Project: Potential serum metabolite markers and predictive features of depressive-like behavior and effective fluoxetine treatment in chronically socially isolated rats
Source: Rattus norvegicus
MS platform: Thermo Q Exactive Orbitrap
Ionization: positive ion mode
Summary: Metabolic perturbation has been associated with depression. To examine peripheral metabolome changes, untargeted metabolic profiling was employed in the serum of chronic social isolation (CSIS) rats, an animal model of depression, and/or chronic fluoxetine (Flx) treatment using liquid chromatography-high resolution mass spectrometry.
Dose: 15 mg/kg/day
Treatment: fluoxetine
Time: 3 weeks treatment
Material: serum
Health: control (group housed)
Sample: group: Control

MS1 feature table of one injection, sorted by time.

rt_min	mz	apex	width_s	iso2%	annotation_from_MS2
15.40	189.134	2.4e6	13	-	C7H17N4O2+
15.62	123.085	1.8e6	23	-
15.73	189.134	5.8e6	23	-	C7H17N4O2+
15.78	174.123	3.6e6	13	-	NIO, C7H15N3O2 [M+H]+
15.84	203.139	2.0e6	13	-	C9H19N2O3+
15.89	83.060	6.8e7	59	-	C4H7N2+
15.89	170.092	2.5e7	13	-
15.89	124.087	5.4e6	16	-	C6H10N3+
16.06	110.071	1.4e7	10	-	C5H8N3+
16.06	118.079	2.6e6	10	-
16.16	156.076	1.9e8	13	-
16.16	110.071	4.5e7	13	-
16.16	165.088	3.3e7	13	-
16.16	118.079	1.0e7	10	-
16.16	178.058	3.9e6	19	-
16.22	84.063	3.4e6	29	-
16.22	95.060	2.3e6	135	-	C5H7N2+
16.27	118.086	2.0e6	20	-
16.33	130.086	2.4e6	13	-	C6H12NO2+
16.38	161.128	1.3e7	13	-	N-Methyllysine, C7H16N2O2 [M+H]+
16.44	175.143	8.4e6	13	-	C8H19N2O2+
16.49	175.119	3.5e8	13	1	C6H15N4O2+
16.49	83.060	7.3e7	33	-	C4H7N2+
16.49	185.127	2.1e7	13	-
16.49	100.075	7.4e6	46	-	C5H10NO+
16.49	349.229	6.4e6	13	7	C12H29N8O4+
16.49	130.097	5.4e6	13	-
16.49	176.116	5.4e6	13	-
16.49	158.092	5.1e6	13	-	C6H12N3O2+
16.49	116.070	4.4e6	16	-	C5H10NO2+
16.49	197.100	3.1e6	16	-
16.65	170.092	3.2e7	13	-
16.65	191.139	3.7e6	13	-	C8H19N2O3+
16.82	84.081	7.7e6	10	-
16.87	147.112	2.8e8	16	-
16.87	130.086	1.4e8	16	-	C6H12NO2+
16.87	148.116	1.9e7	16	-
16.87	129.102	5.2e6	16	-
16.93	83.060	6.9e7	30	-	C4H7N2+
16.93	84.081	1.6e7	13	-	C5H10N+
16.93	155.126	1.1e7	16	-
16.93	131.089	9.2e6	16	-
16.93	137.103	5.4e6	16	-
16.93	81.045	5.2e6	20	-	C4H5N2+
16.93	148.109	2.1e6	16	-
16.93	147.119	1.9e6	16	-
16.93	147.106	1.8e6	16	-
16.93	147.117	1.8e6	16	-
16.98	238.099	9.9e6	848	31	Ketamine, C13H16ClNO [M+H]+
16.98	118.086	2.1e6	69	-
17.09	246.180	5.7e6	17	-
17.26	133.097	3.5e7	13	-	C5H13N2O2+
17.26	116.070	1.9e7	16	-	C5H10NO2+
17.26	70.065	2.7e6	13	-
17.26	164.074	1.9e6	13	-	S-methylmethionine, C6H14NO2S [M]+
17.31	189.159	9.8e7	13	-	C9H21N2O2+
17.31	83.060	6.5e7	30	-	C4H7N2+
17.31	81.045	5.0e6	26	-	C4H5N2+
17.37	74.096	2.1e6	59	-
17.37	123.085	2.1e6	112	-
17.48	81.045	4.7e6	17	-
17.81	83.060	5.0e7	23	-
17.81	74.096	2.7e6	50	-
17.81	123.085	2.2e6	30	-
17.81	118.086	2.0e6	20	-	C5H12NO2+
17.81	95.060	1.9e6	30	-	C5H7N2+
18.14	309.165	4.4e6	13	2
18.20	100.076	3.4e6	40	-
18.20	123.085	2.3e6	43	-
18.20	146.165	1.8e6	80	-	spermidine, C7H19N3 [M+H]+
18.31	81.045	4.3e6	50	1	C4H5N2+
18.36	83.060	5.1e7	37	-
18.53	83.060	4.5e7	20	-
18.86	100.076	3.5e6	17	-
18.97	81.045	3.9e6	20	2
19.08	74.096	2.2e6	13	-
19.14	83.060	4.6e7	30	-
19.14	123.085	2.1e6	46	-
19.58	74.096	1.8e6	30	-
19.63	74.096	1.8e6	30	-
19.69	95.060	2.4e6	46	-	C5H7N2+
19.74	112.087	1.3e7	17	-	Histamine, C5H9N3 [M+H]+
19.91	100.076	3.4e6	43	-	C5H10NO+
19.91	74.096	2.3e6	23	-
20.02	83.060	4.5e7	49	-
20.08	167.013	8.5e6	43	1
20.08	181.028	2.2e6	43	1
20.46	123.085	2.1e6	66	-
20.62	83.060	4.6e7	33	-
20.68	81.045	4.0e6	30	-
20.68	100.076	3.7e6	16	-	C5H10NO+
20.68	74.096	2.3e6	26	-
20.79	83.060	3.7e7	13	-
20.84	100.076	3.5e6	13	-	C5H10NO+
20.95	83.060	4.6e7	23	-
21.06	74.096	2.0e6	16	-
21.12	100.076	3.4e6	20	-	C5H10NO+
21.12	74.096	2.4e6	16	-
21.23	74.096	2.2e6	46	-
21.28	83.060	3.6e7	13	-
21.39	83.060	4.9e7	49	-
21.39	72.081	2.1e6	26	-
21.50	81.045	4.1e6	20	-
21.67	123.085	2.2e6	69	-
21.89	83.060	4.5e7	33	-
22.11	83.060	3.5e7	16	-
22.21	83.060	4.9e7	23	-
22.21	100.076	3.6e6	53	-	C5H10NO+
22.21	74.096	2.4e6	56	-
22.21	104.107	1.9e6	43	-	C5H14NO [M]+
22.43	81.045	4.6e6	89	-	C4H5N2+
22.43	74.096	2.4e6	16	-
22.43	123.085	2.1e6	20	-
22.60	83.060	3.6e7	13	-
22.71	100.076	7.3e6	56	-	C5H10NO+
22.87	83.060	5.3e7	33	-
22.87	182.985	8.6e6	33	-
22.87	197.000	4.8e6	33	1
22.87	154.990	3.2e6	33	-
23.04	74.096	2.5e6	20	-
23.09	123.085	2.2e6	53	-
23.26	81.045	4.0e6	30	-
23.53	100.076	3.6e6	49	-	C5H10NO+
23.59	83.060	4.5e7	36	-
23.64	123.085	2.2e6	76	-
23.97	74.096	2.2e6	20	-
24.08	83.060	4.6e7	26	-
24.14	81.045	4.2e6	46	-
24.19	74.096	2.3e6	17	-
24.30	81.045	4.4e6	10	-
24.41	81.045	4.1e6	13	-
24.52	100.076	3.4e6	26	-	C5H10NO+
24.52	84.064	2.4e6	36	-
24.52	74.096	2.2e6	13	-
24.58	95.060	1.8e6	135	-	C5H7N2+
24.74	83.060	5.2e7	30	-
24.74	81.045	4.8e6	36	-
24.80	100.076	3.5e6	16	-	C5H10NO+
25.29	74.096	2.1e6	23	-
25.29	123.085	1.9e6	123	-
25.46	74.096	2.2e6	87	-
25.51	83.060	5.7e7	17	-
25.51	100.076	3.4e6	40	-	C5H10NO+
26.01	104.107	2.1e6	70	-
26.40	83.060	6.6e7	57	-
26.40	81.045	6.9e6	106	-	C4H5N2+
26.40	95.060	3.0e6	106	-	C5H7N2+
26.62	100.076	3.3e6	60	-	C5H10NO+
26.68	81.045	6.4e6	13	-
27.01	81.045	7.6e6	37	-
27.01	95.060	2.8e6	33	-	C5H7N2+
27.12	100.076	3.6e6	13	-	C5H10NO+
27.29	95.060	3.2e6	17	-
27.29	104.107	2.7e6	17	-
27.46	104.107	2.9e6	37	-
27.68	83.060	7.2e7	13	-
27.85	81.045	8.2e6	57	-
27.85	95.060	3.6e6	50	-	C5H7N2+
28.07	81.045	8.2e6	85	-
28.35	83.060	9.4e7	30	-
28.46	100.076	4.6e6	20	-	C5H10NO+
28.69	100.076	5.7e6	89	-	C5H10NO+
28.69	104.107	4.8e6	17	-	C5H14NO [M]+
28.69	95.060	3.6e6	37	-
28.75	83.060	1.2e8	31	-
28.92	95.060	2.9e6	24	-
28.97	84.064	5.6e6	27	-
29.14	83.060	1.2e8	34	-
29.31	81.045	6.2e6	17	-
29.31	84.064	5.2e6	17	-
29.60	83.060	8.9e7	24	-
29.77	104.107	1.8e6	38	-
29.83	81.045	6.5e6	31	-
30.29	83.060	3.1e7	14	-
30.53	81.045	6.1e6	39	-
30.53	100.076	4.5e6	32	-
30.76	83.060	5.4e7	39	-
31.00	100.076	2.4e6	14	-	C5H10NO+
31.06	81.045	5.4e6	31	-
31.06	84.064	2.5e6	18	-
31.11	95.060	2.8e6	14	-
31.23	95.060	2.1e6	21	-
31.41	95.060	2.8e6	25	-
31.95	95.060	2.4e6	18	-
32.06	104.107	2.7e6	11	-
32.12	83.060	5.4e7	25	-
32.12	81.045	6.2e6	85	1	C4H5N2+
32.18	100.076	5.3e6	39	-	C5H10NO+
32.30	83.060	5.5e7	18	-
32.42	81.045	4.7e6	14	-
